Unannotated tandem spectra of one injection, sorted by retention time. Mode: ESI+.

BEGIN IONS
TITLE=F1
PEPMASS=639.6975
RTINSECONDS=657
637.3989 42
636.4611 55
591.5977 41
590.8914 41
569.4424 62
569.3046 47
430.9145 58
411.3868 39
372.1993 50
331.2472 39
284.2605 53
283.2627 100
265.9722 41
255.2368 42
243.9442 41
226.9498 52
158.9634 56
135.1373 38
END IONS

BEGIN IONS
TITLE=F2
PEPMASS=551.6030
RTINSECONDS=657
549.4528 73
549.3828 65
549.3127 68
549.2756 57
548.8513 57
540.3429 69
508.5436 75
481.2592 100
465.5319 69
441.3057 57
427.2095 69
333.9758 65
314.2352 71
234.9372 61
215.1012 69
168.1104 72
158.9669 55
127.0333 56
END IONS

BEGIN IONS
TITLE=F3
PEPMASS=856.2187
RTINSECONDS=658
854.5704 6
853.6575 6
718.6348 11
713.4965 6
583.8843 6
545.3239 6
442.3011 11
441.2984 100
439.5089 10
438.5011 30
424.9220 6
362.9306 11
348.1580 6
243.9489 6
226.9503 24
205.9764 6
175.9542 6
89.0360 7
END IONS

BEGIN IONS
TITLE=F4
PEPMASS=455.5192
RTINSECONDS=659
453.4939 33
453.3128 42
453.2368 38
452.4887 100
451.8456 34
419.7579 43
419.2363 44
413.2714 29
411.3060 33
368.1875 35
320.8653 36
315.1669 40
299.3112 29
289.0910 33
253.0618 31
215.2500 34
182.8908 32
171.1394 37
END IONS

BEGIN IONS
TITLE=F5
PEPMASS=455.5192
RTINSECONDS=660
453.4877 43
453.2999 46
453.2292 40
452.4883 100
452.2983 46
435.2244 32
414.2723 41
412.2993 33
385.2469 33
353.2736 35
329.1796 31
320.8662 50
289.1113 43
275.1140 41
261.1198 30
256.2877 43
193.8921 35
122.0357 41
END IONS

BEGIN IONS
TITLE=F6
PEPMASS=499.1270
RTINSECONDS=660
497.3649 10
496.8260 9
496.5761 7
496.3648 7
463.2809 11
457.3168 16
456.3201 32
455.3100 38
452.4822 13
381.3129 7
363.9328 7
362.9232 15
348.9937 7
320.8556 8
294.9376 9
252.8670 7
226.9506 100
158.9627 20
END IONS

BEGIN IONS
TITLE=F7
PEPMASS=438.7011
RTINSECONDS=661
436.4703 61
425.7265 57
397.3893 56
387.9542 56
371.1623 93
325.1058 65
322.2994 62
274.1250 55
266.9942 62
245.0307 63
243.9419 65
243.1316 66
238.9123 63
232.9836 93
214.2512 100
186.8894 72
172.1118 59
129.9903 70
END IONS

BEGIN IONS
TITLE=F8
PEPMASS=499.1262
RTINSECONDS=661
497.2872 13
496.8108 10
457.3480 15
457.3176 16
456.3212 51
455.3149 73
453.5212 10
453.4840 12
452.4880 17
430.9185 29
362.9255 22
353.2701 10
331.0772 12
227.9577 18
226.9511 100
189.0990 10
188.1508 10
158.9651 27
END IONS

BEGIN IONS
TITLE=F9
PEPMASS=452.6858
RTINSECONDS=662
449.7592 81
413.2629 98
413.1039 67
407.2010 69
405.2882 77
393.2152 79
383.8504 73
364.3497 88
339.1883 85
316.1569 67
228.2374 90
227.1024 87
200.1962 71
190.9035 94
164.8835 67
149.0233 69
116.1049 100
81.0064 98
END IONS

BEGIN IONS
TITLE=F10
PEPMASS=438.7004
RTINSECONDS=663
408.2777 58
398.3806 49
397.3820 88
382.2617 56
377.7782 51
373.1367 52
372.1607 49
371.1537 51
368.2642 52
361.3255 61
338.3644 51
322.9356 54
320.2276 52
304.9800 51
214.2556 100
175.1397 79
171.0121 67
149.0233 61
END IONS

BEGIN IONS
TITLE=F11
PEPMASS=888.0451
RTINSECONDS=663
886.4976 6
817.5539 8
718.6265 8
616.1993 7
599.4440 6
582.9100 6
498.1732 7
459.5000 7
456.3184 24
455.3126 100
441.2973 9
439.5146 6
334.3252 6
329.1758 12
270.9817 6
226.9533 9
200.9478 6
123.1041 6
END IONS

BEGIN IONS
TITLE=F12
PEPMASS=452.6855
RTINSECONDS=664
450.4768 62
413.2528 95
393.3297 71
371.1562 100
352.1006 63
329.1671 68
319.1391 69
318.8726 82
246.9905 91
229.2362 63
228.2249 66
226.9465 69
200.2095 62
187.0281 71
184.8902 72
158.9696 65
157.0813 75
109.9689 72
END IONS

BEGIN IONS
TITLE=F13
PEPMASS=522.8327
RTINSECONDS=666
521.2869 23
520.5798 22
519.8081 17
466.0912 14
456.8441 15
456.3162 25
455.3081 100
447.9139 15
441.3108 14
388.8537 26
387.2617 15
322.8754 16
320.8611 27
272.3398 16
271.3130 14
270.3146 38
243.9427 15
226.9549 23
END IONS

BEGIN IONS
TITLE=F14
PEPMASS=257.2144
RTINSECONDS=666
240.2493 80
227.1538 96
215.1397 73
131.0247 100
END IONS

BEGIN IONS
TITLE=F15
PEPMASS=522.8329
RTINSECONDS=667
521.1699 42
520.5847 73
520.3344 49
503.2937 43
456.3192 100
455.3137 97
452.2361 34
405.8580 36
388.8358 45
351.3029 35
349.3069 37
334.2094 37
320.8645 36
319.2286 34
270.3155 65
252.8795 59
188.1021 37
184.8920 47
END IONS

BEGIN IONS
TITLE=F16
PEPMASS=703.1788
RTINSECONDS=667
701.4977 13
701.3920 19
700.6772 14
699.4775 14
699.3813 11
643.4512 11
566.8991 23
544.3083 12
498.9035 18
430.9171 100
362.9276 27
303.1900 11
300.9666 13
298.9832 11
294.9361 27
271.0818 16
226.9519 70
158.9654 32
END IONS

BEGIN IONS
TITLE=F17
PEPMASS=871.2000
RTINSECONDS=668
869.6594 11
622.8463 12
530.8526 13
456.8299 15
456.3142 36
455.3111 100
442.2943 22
441.2972 83
439.5113 43
438.5044 54
430.9140 13
388.8451 15
362.9084 18
340.2010 11
316.1586 24
294.9464 11
277.1149 18
226.9525 60
END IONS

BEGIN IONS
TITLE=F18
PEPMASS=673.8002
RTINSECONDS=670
671.5184 100
671.4156 81
671.3732 87
671.0220 77
670.9733 71
670.4654 100
669.9683 89
472.8900 100
469.9209 91
455.3120 71
449.3120 79
441.2915 94
406.7473 91
388.3422 69
243.0965 73
226.9524 94
200.9477 71
129.9970 80
END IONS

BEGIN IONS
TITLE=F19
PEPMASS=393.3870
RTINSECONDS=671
391.6941 93
391.2886 69
391.2018 100
390.2975 70
390.2660 73
265.9616 81
265.1381 75
257.0786 61
243.2279 70
242.2979 81
226.9517 91
167.0314 63
158.9596 61
150.0282 64
149.0210 60
147.1132 69
123.1196 75
107.9627 69
END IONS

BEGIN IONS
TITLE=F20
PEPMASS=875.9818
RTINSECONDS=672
873.6398 19
873.5920 21
872.6139 26
817.5577 19
816.5567 18
815.5667 29
457.3205 14
456.3150 39
455.3125 86
443.3018 15
442.2995 44
441.2950 100
362.9301 16
323.1140 15
305.1010 15
277.1097 21
265.9656 17
226.9487 35
END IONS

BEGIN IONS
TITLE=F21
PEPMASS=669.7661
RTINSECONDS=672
667.4578 43
667.4056 85
623.7245 31
588.4769 28
587.4655 42
566.8948 27
498.8842 34
475.3842 32
430.9090 51
425.3081 27
362.9243 55
311.2976 36
265.9811 28
265.9562 58
227.9518 39
226.9516 100
211.0617 26
158.9670 31
END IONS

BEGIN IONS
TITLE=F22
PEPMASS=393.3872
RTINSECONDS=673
391.2794 46
360.2447 31
305.9115 31
299.2668 42
259.1305 32
258.1642 31
243.9389 34
226.9525 100
219.2118 32
217.1957 33
217.1048 45
215.1860 37
184.8884 36
183.0982 31
179.1781 39
158.9620 34
151.1316 35
149.0211 37
END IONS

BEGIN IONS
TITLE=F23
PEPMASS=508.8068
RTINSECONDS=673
507.2155 56
506.3157 53
505.3036 42
469.3304 57
442.3044 68
441.7531 43
441.2997 88
375.2419 38
339.2286 39
305.1291 45
290.1917 42
285.3082 43
254.2789 38
232.1371 39
226.9593 41
201.1057 100
187.0608 38
158.9620 43
END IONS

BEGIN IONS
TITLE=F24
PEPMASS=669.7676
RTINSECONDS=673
667.4904 21
667.4008 100
666.6589 16
625.5391 24
587.5401 16
587.4586 45
552.6945 15
470.3870 23
430.9131 36
409.3075 17
362.9248 24
359.2824 16
311.3016 29
284.8211 19
283.2698 18
227.9517 18
226.9526 53
173.1208 18
END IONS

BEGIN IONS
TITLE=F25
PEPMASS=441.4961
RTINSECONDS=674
439.5085 54
439.2290 7
438.5043 100
371.1725 5
315.1538 6
END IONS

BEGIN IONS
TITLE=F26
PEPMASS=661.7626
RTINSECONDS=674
659.6033 5
659.5463 5
659.3395 6
597.5909 5
595.8655 6
406.2318 13
405.2263 11
351.2048 9
350.2620 5
350.2024 20
349.4074 6
349.1991 100
330.1880 4
257.2704 5
243.1756 5
227.1479 5
184.8879 6
158.9615 5
END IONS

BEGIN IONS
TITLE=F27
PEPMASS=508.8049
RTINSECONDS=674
507.1910 69
506.5669 62
506.4310 85
470.3474 57
469.3295 70
442.3001 64
441.7625 56
441.2970 100
439.2445 53
439.1552 60
438.9402 53
436.9458 53
393.2241 54
284.2971 75
262.9015 60
256.2656 89
189.0283 56
102.0891 53
END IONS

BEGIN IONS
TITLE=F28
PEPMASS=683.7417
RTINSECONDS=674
681.4312 83
681.3904 71
605.4519 68
604.3215 45
597.4481 47
590.4323 76
589.4516 100
537.3451 39
455.3641 45
441.2802 41
393.6937 42
297.2402 45
276.2843 43
244.1787 55
231.1687 40
227.0910 42
169.0434 39
158.9825 39
END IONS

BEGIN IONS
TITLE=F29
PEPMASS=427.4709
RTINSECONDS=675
425.2402 7
424.7715 10
407.3425 11
391.9705 9
365.2017 9
362.9178 8
357.1895 8
352.9569 9
311.2911 11
307.2569 8
295.2301 16
226.9521 100
197.0834 13
183.1040 9
158.9674 9
END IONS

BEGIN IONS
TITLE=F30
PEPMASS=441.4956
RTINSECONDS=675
439.5082 94
439.2436 7
439.1902 6
439.1439 5
438.9234 5
438.5027 100
361.1788 5
332.1685 6
315.1526 7
304.9791 6
302.9927 5
273.0726 6
259.0766 5
254.1335 6
214.2521 5
210.1179 5
172.1383 7
100.1106 5
END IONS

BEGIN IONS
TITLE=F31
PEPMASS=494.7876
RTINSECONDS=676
493.2138 20
492.5537 11
492.4479 11
492.2945 13
457.2851 11
456.3700 12
456.3159 35
455.3116 100
452.4840 11
451.3735 12
281.2437 11
270.3226 12
255.2893 12
226.9504 70
205.0813 12
158.9635 12
149.0261 14
90.9785 15
END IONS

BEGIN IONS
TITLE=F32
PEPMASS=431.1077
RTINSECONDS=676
429.3169 32
429.2168 7
429.1778 7
415.2386 8
362.9215 7
330.2675 6
294.9370 8
292.9578 7
258.0912 6
226.9521 100
173.0741 6
167.0343 7
158.9630 13
149.0285 6
134.0873 8
129.9834 7
127.1436 12
115.0358 8
END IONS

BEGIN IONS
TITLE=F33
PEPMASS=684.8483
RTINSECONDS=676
618.7518 37
613.3494 43
607.4650 61
590.4410 54
589.4653 95
441.3235 43
430.9226 52
395.2031 37
353.1213 46
351.2159 69
321.2795 43
313.2749 77
277.1803 100
246.1007 38
226.9543 87
176.1421 39
149.1281 41
125.0947 39
END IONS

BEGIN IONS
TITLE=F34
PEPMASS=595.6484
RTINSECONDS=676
553.3425 15
526.3288 12
525.2892 20
510.2947 12
498.2844 34
497.2777 100
486.9764 13
465.5246 14
458.9364 16
456.8406 12
441.2141 21
362.9358 15
315.3092 12
253.0645 18
252.8849 12
235.0477 12
226.9487 23
199.0911 13
END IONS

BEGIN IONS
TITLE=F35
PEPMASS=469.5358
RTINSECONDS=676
467.5298 43
467.2964 29
467.2599 29
466.5424 44
463.8091 38
403.2370 31
384.2217 34
371.1737 39
325.1281 30
267.9580 30
265.9595 100
260.1284 31
226.9540 48
226.0428 29
181.1172 37
172.1141 51
116.0623 30
95.0851 36
END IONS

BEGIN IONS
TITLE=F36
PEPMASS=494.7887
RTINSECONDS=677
493.2694 11
493.2294 12
492.5262 15
456.3178 28
455.3137 100
450.9977 11
409.1638 10
362.9240 30
291.2034 12
290.1858 10
242.2807 17
227.9524 10
226.9507 73
221.1491 11
192.0907 12
158.9629 23
140.1444 12
123.1199 10
END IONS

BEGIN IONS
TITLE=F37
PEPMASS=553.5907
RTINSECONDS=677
551.8217 5
551.6239 5
551.3554 27
550.6342 13
510.5582 5
509.5512 8
508.5440 15
499.2837 7
498.2846 44
497.2805 100
442.2119 10
441.2168 15
284.2971 6
END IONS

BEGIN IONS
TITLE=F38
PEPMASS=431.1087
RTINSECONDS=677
429.3150 12
429.2412 11
429.1661 16
415.2502 10
390.3770 8
362.9298 12
341.2187 7
316.9437 9
312.2875 7
291.1525 7
227.9549 7
226.9514 100
209.1588 8
158.9639 16
150.0188 9
149.0274 8
127.1527 11
120.0028 8
END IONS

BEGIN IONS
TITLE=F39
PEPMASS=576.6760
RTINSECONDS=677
522.3769 16
521.3596 41
520.3565 100
476.3001 20
475.3019 61
419.2349 26
371.1602 10
363.1743 41
363.1100 12
362.1969 11
338.3471 11
308.1164 16
307.1088 46
283.2829 11
252.8793 21
155.1056 11
150.8143 11
107.9713 12
END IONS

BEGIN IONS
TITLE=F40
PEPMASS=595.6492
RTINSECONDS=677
593.3846 8
593.3080 6
562.9020 7
554.3489 10
553.3394 16
526.2896 6
525.2887 8
510.2604 9
499.2896 6
498.2879 26
497.2807 100
492.5359 6
452.2323 7
441.2196 18
391.9037 6
362.9300 10
294.9352 6
227.1301 6
END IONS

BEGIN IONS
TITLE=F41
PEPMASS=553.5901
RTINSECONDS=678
551.8338 6
551.6259 10
551.3586 54
550.6264 21
516.8097 6
510.5493 7
509.5434 27
508.5472 43
500.2964 6
499.2859 7
498.2834 51
497.2802 100
441.2168 10
430.3252 6
352.8999 8
265.9549 6
136.1247 6
134.9342 6
END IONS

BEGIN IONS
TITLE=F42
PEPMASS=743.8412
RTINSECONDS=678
741.5230 77
741.4389 40
631.3809 36
571.0451 32
519.1009 29
478.3220 37
360.2039 32
327.1366 34
325.2752 33
301.1254 29
299.3569 29
283.2157 36
226.9512 53
167.0677 31
158.9641 100
135.0004 40
134.0827 46
84.0558 29
END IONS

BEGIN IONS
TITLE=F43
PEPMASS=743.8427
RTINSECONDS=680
741.5942 88
741.5111 50
741.4639 100
698.8577 40
674.3871 38
605.8832 56
605.2698 46
537.9216 42
463.2773 39
441.2990 54
430.9120 90
335.8733 44
325.2281 41
297.1780 51
274.1681 38
270.9787 61
227.1985 44
129.9887 42
END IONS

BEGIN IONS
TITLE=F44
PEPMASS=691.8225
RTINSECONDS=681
689.4974 100
688.5615 15
644.6020 18
605.8773 16
580.3973 28
579.3795 35
578.3698 23
577.3724 25
558.9665 19
467.2697 29
465.3439 15
391.1727 16
379.9164 26
261.1300 15
247.0752 19
226.9516 21
200.9537 18
181.1204 16
END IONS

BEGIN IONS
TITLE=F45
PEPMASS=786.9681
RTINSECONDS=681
785.4532 33
784.5690 30
729.5132 38
720.6636 34
720.6263 72
719.8521 39
719.6389 51
718.6306 100
677.4230 51
617.3935 38
596.4528 31
337.2495 31
300.9974 32
279.0795 29
265.9652 42
243.9454 31
226.9516 49
221.1339 36
END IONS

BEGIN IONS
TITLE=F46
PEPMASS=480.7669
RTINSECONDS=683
478.2998 29
477.2827 23
460.3227 19
451.0219 20
443.3060 19
442.3071 35
441.2955 100
441.2056 21
439.2811 19
409.1506 18
307.1866 27
261.1168 20
247.2095 22
243.1286 22
229.2634 19
211.1281 19
175.9596 22
149.0244 20
END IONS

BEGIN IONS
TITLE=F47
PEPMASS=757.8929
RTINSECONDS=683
755.4529 92
741.6814 48
691.5127 43
645.5109 48
645.4488 50
389.1898 43
368.2337 48
347.2493 43
341.2177 45
338.3352 42
336.9715 47
336.2270 52
335.1826 96
266.9716 42
229.2001 44
226.9514 100
165.0905 55
118.0662 42
END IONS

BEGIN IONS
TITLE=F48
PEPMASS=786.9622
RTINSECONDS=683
784.6405 31
784.5745 39
783.5341 40
729.5240 65
719.6316 51
718.6373 69
678.4541 60
677.4309 57
675.4725 31
622.9296 33
598.4411 33
573.8763 35
505.2734 40
430.9189 47
409.3431 40
331.1714 30
279.0873 100
249.1088 31
END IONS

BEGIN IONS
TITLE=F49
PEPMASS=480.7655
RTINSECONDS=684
478.2939 19
468.8640 14
444.3277 13
442.2935 48
441.2967 100
433.2504 16
361.1470 14
301.1346 14
293.1813 14
289.1753 13
275.1664 14
265.9707 16
258.0422 13
256.2556 14
243.9353 13
217.1075 19
158.9597 15
145.1287 13
END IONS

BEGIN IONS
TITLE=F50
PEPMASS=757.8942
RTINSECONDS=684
755.8835 42
755.5872 54
755.4470 72
685.1489 49
645.4503 53
625.4484 46
539.8593 52
515.3723 54
379.2112 39
355.6742 41
317.1406 47
265.9687 44
243.1808 39
226.9509 100
158.9617 67
153.0550 43
129.9832 52
115.0801 46
END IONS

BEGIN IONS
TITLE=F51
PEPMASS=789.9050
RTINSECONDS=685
787.6063 32
786.5908 34
786.0485 32
730.5452 42
729.5228 60
719.6290 55
718.6304 91
679.4258 34
678.4388 69
677.4269 100
674.4575 39
618.4123 45
617.3886 74
280.0862 36
279.0883 37
235.0946 32
226.9492 85
207.1068 36
END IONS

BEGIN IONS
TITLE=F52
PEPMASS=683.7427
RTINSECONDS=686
681.5653 85
681.4982 97
681.4307 83
627.5621 71
614.3504 97
566.8714 71
479.9358 73
456.3477 77
407.1642 79
380.1944 77
351.9992 74
343.1345 71
312.2946 85
285.0395 74
243.9509 71
226.9494 100
177.1674 79
158.9667 95
END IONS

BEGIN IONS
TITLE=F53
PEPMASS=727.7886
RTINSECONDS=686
725.5836 31
685.4326 100
625.4883 25
608.4733 28
593.2773 27
488.8686 26
456.8366 25
403.2953 25
362.9188 27
273.1603 27
253.1059 24
252.8769 38
232.2034 30
226.9524 25
211.0988 27
200.9559 25
163.1175 24
150.1278 38
END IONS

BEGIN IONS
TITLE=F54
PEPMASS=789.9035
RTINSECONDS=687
787.5838 23
786.5836 82
731.5657 36
731.5322 23
730.5245 34
729.5261 51
719.6266 50
718.6270 45
677.4200 51
617.4024 37
447.9047 34
279.0854 100
261.0795 32
243.9415 28
235.0950 23
233.0830 24
226.9529 33
122.0951 23
END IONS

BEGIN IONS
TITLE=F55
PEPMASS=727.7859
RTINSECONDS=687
725.6058 33
725.4107 37
724.6205 64
724.4334 50
686.4438 61
685.4354 100
592.8118 58
479.2570 59
381.7523 34
320.8688 34
293.1751 51
284.9991 39
230.8446 34
226.9525 32
220.1023 32
213.9794 34
166.1172 34
158.9771 32
END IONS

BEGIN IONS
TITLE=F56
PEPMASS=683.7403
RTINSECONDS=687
662.7656 59
615.3839 59
614.3525 54
597.3318 82
548.3577 52
509.1167 52
427.2715 52
361.1629 62
325.9063 58
320.8581 82
299.1670 56
259.1113 51
226.9593 100
216.9231 53
207.1460 55
158.9642 54
147.1156 49
135.0009 61
END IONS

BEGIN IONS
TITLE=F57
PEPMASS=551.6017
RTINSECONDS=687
549.2573 22
548.3484 20
540.8454 21
510.5548 36
509.5529 96
508.5401 100
482.2690 30
481.2653 35
466.2451 27
425.4064 23
331.1678 23
280.9995 22
255.2888 28
249.0334 23
247.2783 24
240.2396 23
214.1162 21
199.0626 23
END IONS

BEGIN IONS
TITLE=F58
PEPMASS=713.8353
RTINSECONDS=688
711.4279 97
710.4421 35
702.8598 39
647.3567 29
609.8690 30
595.8007 31
476.9423 34
474.1353 29
446.8944 31
427.2835 30
308.9952 30
257.1676 39
226.9520 100
221.0477 41
219.1439 30
183.0578 29
160.1003 59
158.9686 40
END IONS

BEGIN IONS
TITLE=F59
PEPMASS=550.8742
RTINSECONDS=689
547.4027 25
535.5648 26
531.5253 19
520.3331 21
509.5530 23
508.5478 100
481.2656 58
470.3478 19
359.3010 22
312.1157 21
298.3400 31
298.2899 20
284.2974 19
226.9551 45
207.1974 25
202.0887 24
186.0878 20
122.0885 19
END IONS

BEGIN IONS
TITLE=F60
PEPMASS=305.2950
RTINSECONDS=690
303.1797 77
303.1351 92
303.1046 45
265.0770 83
219.0561 70
205.0841 100
END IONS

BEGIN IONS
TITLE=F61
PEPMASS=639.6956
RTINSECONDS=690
637.3986 85
593.5812 83
570.3305 92
569.3060 100
508.3325 54
507.1266 56
436.9521 57
402.9853 63
362.9368 70
337.1110 63
319.2215 62
316.2107 54
284.2613 54
283.2584 83
272.1921 63
265.2823 60
199.0914 62
127.0359 56
END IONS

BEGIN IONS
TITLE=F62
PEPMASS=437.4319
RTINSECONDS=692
435.2905 75
434.2927 68
434.2448 71
415.5065 63
391.1950 62
371.1608 100
350.1257 77
305.0534 66
301.0980 75
301.0703 69
300.0907 71
265.9622 62
253.8863 65
236.9856 68
214.2682 94
195.1304 78
184.9123 89
109.1051 78
END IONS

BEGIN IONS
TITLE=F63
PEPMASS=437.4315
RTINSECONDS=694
435.2993 97
435.2155 70
426.8971 78
422.4650 61
399.2626 54
395.4632 61
393.2191 100
372.1693 62
371.1599 88
369.2574 54
330.7695 64
301.1799 55
257.1358 72
237.1932 57
218.9202 66
212.2395 62
184.8874 58
149.0257 70
END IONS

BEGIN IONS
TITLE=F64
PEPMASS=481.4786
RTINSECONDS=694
479.4789 27
479.2451 25
462.5020 17
442.3141 53
441.2971 100
416.9624 16
396.9363 17
353.2737 17
348.1840 16
278.1784 19
243.2835 17
233.0929 18
209.0661 17
199.0906 17
153.1586 16
141.1373 16
98.9809 19
97.0956 16
END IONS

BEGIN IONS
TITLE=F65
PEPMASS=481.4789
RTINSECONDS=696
479.3409 20
478.4309 25
442.2890 41
441.2972 100
441.1814 22
414.2541 24
394.2071 20
355.2632 19
330.2351 23
303.0981 31
299.7874 29
276.1652 23
254.2890 23
243.9363 21
239.0759 21
226.9532 49
184.2041 26
163.1105 29
END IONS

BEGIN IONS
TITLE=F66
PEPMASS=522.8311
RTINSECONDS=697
521.2949 83
520.5766 60
519.5689 41
497.8245 46
487.3286 45
455.3143 41
455.1569 39
454.2406 39
434.2019 43
359.3140 39
320.8722 39
283.3268 44
270.3236 100
254.2831 44
252.8764 50
226.9404 39
184.8901 64
181.8064 55
END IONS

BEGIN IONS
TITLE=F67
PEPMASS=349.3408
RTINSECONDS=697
347.4212 76
347.2490 49
347.1660 73
305.1964 59
265.9593 100
203.1403 78
160.1288 59
151.1225 86
142.9329 61
84.9723 83
END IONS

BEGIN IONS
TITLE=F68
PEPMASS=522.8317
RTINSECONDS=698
521.3113 72
521.2590 63
520.5822 100
520.3347 90
519.8072 56
519.5699 72
498.9083 45
483.3445 52
468.4147 43
456.8564 48
455.2589 55
451.3617 43
437.2322 56
280.2975 48
270.3097 73
226.9606 51
173.1346 54
122.0934 45
END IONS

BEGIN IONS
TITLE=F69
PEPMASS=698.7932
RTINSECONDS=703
696.6370 25
696.4601 10
566.8915 17
530.0988 12
498.8965 21
430.9146 59
362.9325 12
348.2606 10
313.3070 17
311.2932 15
289.0153 11
285.1454 10
284.2625 10
282.2741 15
265.9534 16
243.9622 11
226.9502 100
143.9388 13
END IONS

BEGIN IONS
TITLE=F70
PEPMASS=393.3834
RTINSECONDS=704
391.2774 60
391.2392 30
391.1767 26
349.2039 43
266.9599 28
256.2319 37
255.9262 29
226.9867 40
226.9534 30
217.0414 40
204.0859 26
158.9690 100
113.0918 29
END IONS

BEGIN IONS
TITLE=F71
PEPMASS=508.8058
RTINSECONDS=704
506.5842 55
506.3443 40
505.4627 41
471.1016 40
462.1837 40
444.9433 41
442.3040 42
441.2932 100
438.2379 68
381.1959 43
372.9081 38
371.9174 39
371.1579 52
272.8893 50
265.9665 59
259.1158 38
228.2323 48
90.0664 57
END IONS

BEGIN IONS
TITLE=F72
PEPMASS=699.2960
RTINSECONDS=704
697.6528 12
697.4282 26
696.6461 16
566.8887 44
528.3954 11
498.8915 12
431.9280 12
430.9121 50
363.9225 10
362.9229 21
311.3019 15
294.9411 23
287.1947 12
282.1026 10
278.2794 10
227.9560 12
226.9506 100
158.9632 18
END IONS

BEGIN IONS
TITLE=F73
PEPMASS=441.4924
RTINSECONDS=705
439.5038 77
439.2386 41
438.5002 100
438.4520 35
423.3248 35
420.2113 37
377.1950 38
373.1602 35
371.1585 38
336.2491 35
275.1036 42
273.0854 43
241.0794 35
230.1833 62
226.9438 39
177.0858 40
134.0964 40
127.0380 34
END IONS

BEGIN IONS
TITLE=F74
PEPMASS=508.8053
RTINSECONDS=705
506.3333 68
476.2873 79
475.3065 68
471.3570 80
471.3243 94
469.3451 85
464.5373 80
451.7662 76
439.1481 73
371.1613 100
325.0632 70
304.9591 68
285.2985 71
270.9591 79
258.9290 74
256.2604 67
254.2474 85
158.9697 77
END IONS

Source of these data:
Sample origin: Cyanobacteria
Mass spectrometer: maXis
Preparation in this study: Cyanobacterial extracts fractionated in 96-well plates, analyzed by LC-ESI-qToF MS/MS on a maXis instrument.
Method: LC-ESI-qToF MS/MS, maXis
Data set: Cyanobacteria
MassIVE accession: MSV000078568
